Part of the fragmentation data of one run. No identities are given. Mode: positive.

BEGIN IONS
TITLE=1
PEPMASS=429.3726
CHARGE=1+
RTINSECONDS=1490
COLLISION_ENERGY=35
414.038 9
411.427 100
388.994 4
387.699 3
385.841 3
367.272 4
359.387 4
354.009 4
331.200 11
327.399 8
261.061 4
257.188 7
253.129 4
251.101 5
233.210 7
221.229 10
215.147 4
END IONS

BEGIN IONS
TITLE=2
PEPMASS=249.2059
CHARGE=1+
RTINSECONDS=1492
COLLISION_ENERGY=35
231.112 24
208.065 6
206.227 3
205.049 4
203.136 7
193.090 4
174.914 12
173.020 100
116.880 11
114.980 38
END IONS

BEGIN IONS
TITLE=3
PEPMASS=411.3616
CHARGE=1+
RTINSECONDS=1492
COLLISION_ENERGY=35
402.135 4
396.102 16
393.469 100
387.851 11
369.851 13
366.096 4
361.925 8
351.849 10
324.314 4
295.348 5
285.313 3
279.309 4
277.195 4
257.262 10
243.147 9
236.138 4
225.052 4
219.018 9
216.901 5
211.183 5
203.094 5
201.177 7
185.106 6
183.026 3
175.034 6
171.006 4
159.123 14
134.900 4
END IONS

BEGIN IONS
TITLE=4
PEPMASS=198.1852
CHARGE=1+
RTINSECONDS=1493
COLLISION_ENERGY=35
181.196 4
180.064 56
163.101 25
161.856 3
156.934 28
156.086 11
142.010 10
139.110 12
137.971 3
134.990 16
128.110 15
125.091 19
123.926 3
121.011 66
114.018 25
110.969 37
108.997 10
107.038 57
104.974 10
99.968 53
98.903 13
98.065 4
96.943 97
94.964 50
92.946 42
82.894 100
81.892 4
80.896 36
71.923 30
70.945 4
68.915 63
END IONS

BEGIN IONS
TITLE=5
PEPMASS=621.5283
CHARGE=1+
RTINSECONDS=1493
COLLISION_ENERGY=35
603.186 70
579.035 51
429.255 70
371.138 58
313.330 100
204.009 45
END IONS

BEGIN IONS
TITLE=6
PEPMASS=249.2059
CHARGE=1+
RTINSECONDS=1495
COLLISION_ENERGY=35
231.057 30
221.024 7
209.100 4
207.977 4
193.094 7
175.002 11
173.013 100
116.970 16
114.965 38
100.913 7
78.886 5
END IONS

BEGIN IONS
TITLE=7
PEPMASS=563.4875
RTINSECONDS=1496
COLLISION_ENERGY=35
547.881 45
544.656 76
532.867 54
447.007 31
369.012 31
313.291 100
310.338 52
255.140 45
251.220 58
182.878 25
END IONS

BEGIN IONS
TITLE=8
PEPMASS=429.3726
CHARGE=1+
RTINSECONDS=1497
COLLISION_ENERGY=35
420.841 4
411.433 100
409.073 4
398.870 5
393.472 30
384.922 4
371.361 11
369.406 3
353.812 4
327.309 9
317.029 6
293.306 4
289.226 3
275.326 10
257.281 4
243.266 3
235.181 18
234.289 4
233.182 7
221.162 5
200.955 3
192.138 3
189.192 6
160.828 7
END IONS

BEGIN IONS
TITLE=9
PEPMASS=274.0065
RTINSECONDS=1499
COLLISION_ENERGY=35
256.118 77
255.069 35
246.143 10
232.999 100
216.949 7
201.222 20
190.951 7
185.133 10
175.927 7
175.067 12
149.154 15
133.131 9
END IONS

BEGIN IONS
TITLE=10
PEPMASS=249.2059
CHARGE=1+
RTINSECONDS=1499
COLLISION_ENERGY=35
231.057 14
175.071 6
173.051 100
117.006 14
114.920 32
100.926 5
END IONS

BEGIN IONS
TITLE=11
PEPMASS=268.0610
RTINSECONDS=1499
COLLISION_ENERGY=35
259.004 12
252.877 10
252.195 7
250.188 70
247.300 14
244.825 7
240.847 5
228.986 6
226.964 100
212.053 73
211.079 4
209.940 8
195.019 4
182.883 5
181.996 23
151.081 7
149.040 5
117.116 6
106.882 5
96.970 7
END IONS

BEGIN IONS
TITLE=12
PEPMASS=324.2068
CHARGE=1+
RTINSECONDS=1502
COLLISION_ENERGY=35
268.124 100
212.139 3
END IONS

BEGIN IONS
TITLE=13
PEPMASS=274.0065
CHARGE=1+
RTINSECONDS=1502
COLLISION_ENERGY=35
256.085 49
255.219 14
253.003 15
251.165 6
246.174 18
232.924 100
231.159 9
227.053 6
203.246 6
201.015 7
189.209 5
188.021 5
175.895 5
163.126 8
159.193 6
136.054 5
104.931 6
END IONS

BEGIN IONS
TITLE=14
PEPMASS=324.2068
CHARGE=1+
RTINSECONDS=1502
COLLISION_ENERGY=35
269.172 49
268.120 100
212.121 4
END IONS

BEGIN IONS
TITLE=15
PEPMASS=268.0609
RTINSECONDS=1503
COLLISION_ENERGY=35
252.901 15
250.909 12
249.908 100
247.024 7
240.299 21
226.876 68
222.154 5
212.066 70
209.126 3
196.872 13
192.114 6
183.132 11
182.056 5
137.026 4
123.103 7
108.946 11
END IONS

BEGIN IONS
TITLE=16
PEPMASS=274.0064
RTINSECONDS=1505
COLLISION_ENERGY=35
256.173 46
255.239 79
250.987 18
232.938 100
231.049 24
229.103 23
228.038 16
202.987 21
187.966 12
150.057 14
END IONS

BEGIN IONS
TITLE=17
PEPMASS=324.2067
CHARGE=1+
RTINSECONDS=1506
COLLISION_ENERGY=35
269.225 48
268.116 100
END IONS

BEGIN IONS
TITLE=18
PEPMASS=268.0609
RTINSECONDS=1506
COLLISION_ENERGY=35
253.105 6
252.262 14
251.041 8
250.076 51
246.875 17
226.927 85
212.117 100
210.965 7
209.151 14
199.101 7
197.240 13
182.080 5
156.930 5
154.177 6
98.997 10
END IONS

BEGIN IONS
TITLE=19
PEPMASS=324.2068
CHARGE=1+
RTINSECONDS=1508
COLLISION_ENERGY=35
268.210 100
END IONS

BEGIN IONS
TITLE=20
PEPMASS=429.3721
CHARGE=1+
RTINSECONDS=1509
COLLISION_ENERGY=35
414.958 6
411.495 100
401.192 4
393.438 17
388.001 5
357.241 4
355.873 3
317.159 3
303.197 4
275.003 5
252.970 6
235.182 5
223.141 3
217.258 5
185.066 5
179.008 3
175.158 4
173.183 4
171.052 5
165.121 6
END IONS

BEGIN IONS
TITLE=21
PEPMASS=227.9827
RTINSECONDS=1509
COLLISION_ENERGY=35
211.175 4
204.990 4
186.954 100
171.126 3
END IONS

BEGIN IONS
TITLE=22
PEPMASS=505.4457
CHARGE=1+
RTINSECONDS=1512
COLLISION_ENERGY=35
487.670 37
487.007 46
459.250 100
447.431 77
445.173 81
427.210 46
313.096 90
310.673 51
233.212 42
189.098 59
174.983 77
END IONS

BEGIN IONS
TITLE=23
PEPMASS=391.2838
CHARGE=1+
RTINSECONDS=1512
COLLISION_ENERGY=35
388.951 7
383.317 9
373.878 54
370.955 11
364.292 18
362.309 5
350.990 6
347.195 8
321.325 5
320.248 6
315.392 5
302.768 11
279.139 7
271.970 6
197.249 6
167.821 5
167.076 16
149.963 48
148.982 100
END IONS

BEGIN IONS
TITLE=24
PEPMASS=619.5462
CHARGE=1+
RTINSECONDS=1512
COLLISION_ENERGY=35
601.340 100
545.775 56
461.325 36
427.176 39
368.786 24
311.089 44
252.825 39
233.059 45
END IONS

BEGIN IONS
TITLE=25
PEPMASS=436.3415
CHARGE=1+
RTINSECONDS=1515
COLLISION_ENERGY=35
391.078 100
279.109 4
END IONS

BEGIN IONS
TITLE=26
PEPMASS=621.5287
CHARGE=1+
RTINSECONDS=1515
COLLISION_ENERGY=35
593.012 75
575.871 45
551.443 41
506.822 49
481.946 56
453.999 49
313.156 100
255.282 31
233.785 38
233.002 34
END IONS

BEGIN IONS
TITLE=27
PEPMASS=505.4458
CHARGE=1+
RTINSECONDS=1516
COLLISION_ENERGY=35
490.827 24
488.145 100
459.095 34
416.975 28
401.208 46
355.169 24
313.057 46
255.138 69
END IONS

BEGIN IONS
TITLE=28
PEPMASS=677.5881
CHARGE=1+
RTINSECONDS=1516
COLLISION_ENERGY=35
659.375 60
540.597 77
503.342 54
447.417 100
427.281 37
312.939 48
END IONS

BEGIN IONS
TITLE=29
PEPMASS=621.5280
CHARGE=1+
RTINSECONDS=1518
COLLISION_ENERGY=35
371.116 80
366.596 87
337.207 100
302.740 66
END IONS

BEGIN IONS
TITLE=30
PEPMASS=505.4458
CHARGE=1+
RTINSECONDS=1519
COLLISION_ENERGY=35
459.115 96
441.078 26
413.006 18
391.169 20
313.146 100
312.377 26
254.948 63
211.106 18
END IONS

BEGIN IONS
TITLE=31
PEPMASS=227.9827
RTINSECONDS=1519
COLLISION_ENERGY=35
210.011 6
209.236 9
190.968 4
186.945 100
END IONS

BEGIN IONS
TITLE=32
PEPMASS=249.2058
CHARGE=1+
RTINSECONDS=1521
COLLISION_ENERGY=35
234.197 3
231.036 31
221.090 4
192.942 4
191.037 4
173.016 100
163.199 3
132.988 3
116.892 15
114.892 48
101.003 7
END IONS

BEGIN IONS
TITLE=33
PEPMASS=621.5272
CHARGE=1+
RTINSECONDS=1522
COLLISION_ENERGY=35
600.122 100
580.715 39
516.435 64
463.972 51
304.999 56
296.921 47
254.994 56
END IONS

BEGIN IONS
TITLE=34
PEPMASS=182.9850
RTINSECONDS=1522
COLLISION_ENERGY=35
141.900 100
END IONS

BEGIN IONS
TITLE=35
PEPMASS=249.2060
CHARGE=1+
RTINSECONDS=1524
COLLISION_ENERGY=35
231.011 25
208.178 10
189.140 4
175.117 9
173.030 100
116.871 9
114.946 26
101.014 6
END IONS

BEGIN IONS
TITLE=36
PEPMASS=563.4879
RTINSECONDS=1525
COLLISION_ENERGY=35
544.927 46
520.861 35
517.281 61
328.817 21
313.140 100
234.292 19
END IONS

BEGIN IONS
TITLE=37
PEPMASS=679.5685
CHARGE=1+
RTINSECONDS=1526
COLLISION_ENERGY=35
644.227 47
596.808 24
584.237 35
505.251 24
329.254 27
313.119 100
END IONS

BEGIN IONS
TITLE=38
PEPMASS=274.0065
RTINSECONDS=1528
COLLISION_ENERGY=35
264.715 23
256.089 91
255.102 23
232.999 100
226.871 9
215.100 12
206.932 10
204.957 10
202.003 18
197.104 8
176.219 11
172.140 13
164.960 13
END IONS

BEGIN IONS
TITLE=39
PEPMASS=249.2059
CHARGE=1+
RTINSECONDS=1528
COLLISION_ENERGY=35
231.129 13
208.210 3
193.066 6
190.982 4
175.162 6
172.990 100
116.940 11
114.923 27
100.981 5
END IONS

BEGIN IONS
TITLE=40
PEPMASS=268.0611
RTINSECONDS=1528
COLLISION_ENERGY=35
268.061 15
253.148 6
249.845 100
247.994 12
245.069 14
240.055 26
233.928 6
226.964 96
224.231 11
223.161 44
221.865 8
220.891 8
212.203 74
210.243 17
196.936 10
196.153 16
180.085 6
164.895 10
151.034 14
136.138 8
131.142 6
END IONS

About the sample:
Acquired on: LTQ-FT (Thermo Fisher Scientific)
Sample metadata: blank injection
Study: LC-MS analysis of parsley
